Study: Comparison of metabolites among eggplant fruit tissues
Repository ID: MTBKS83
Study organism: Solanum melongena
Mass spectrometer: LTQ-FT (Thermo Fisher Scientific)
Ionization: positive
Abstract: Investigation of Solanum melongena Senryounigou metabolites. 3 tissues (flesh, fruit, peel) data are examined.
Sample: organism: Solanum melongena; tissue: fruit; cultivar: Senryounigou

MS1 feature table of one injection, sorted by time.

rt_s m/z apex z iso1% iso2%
3340 304.640 5.3e2 - - -
3343 1123.553 3.0e3 1 67 -
3343 1125.713 2.1e3 - - -
3343 1123.821 1.9e3 - - -
3343 1123.786 1.7e3 1 65 -
3343 727.511 1.1e3 - - -
3343 1125.515 1.0e3 - - -
3343 685.481 8.6e2 - - -
3343 569.806 8.0e2 - - -
3343 710.482 6.8e2 - - -
3343 1124.473 6.3e2 - - -
3343 1101.829 6.3e2 - - -
3346 1123.509 3.3e3 - - -
3346 1123.592 2.6e3 1 80 35
3346 561.820 1.6e3 - - -
3346 1139.482 9.5e2 - - -
3348 1124.865 9.3e2 - - -
3348 885.529 5.4e2 - - -
3348 871.678 5.1e2 - - -
3348 885.586 4.9e2 - - -
3351 810.874 6.7e2 - - -
3351 871.451 6.5e2 - - -
3351 1121.731 6.2e2 - - -
3351 117.589 5.8e2 - - -
3351 304.640 5.6e2 - - -
3351 376.013 5.4e2 - - -
3354 1126.686 1.7e3 - - -
3354 726.507 1.7e3 - - -
3354 308.001 9.6e2 - - -
3354 1124.438 8.3e2 3 237 -
3354 559.353 7.5e2 - - -
3354 1141.568 6.4e2 - - -
3354 235.188 6.1e2 - - -
3357 810.440 9.4e2 - - -
3357 376.053 6.2e2 - - -
3357 561.779 4.9e2 - - -
3357 377.046 4.7e2 - - -
3360 188.017 8.4e2 - - -
3363 752.523 8.7e2 - - -
3363 235.169 6.9e2 - - -
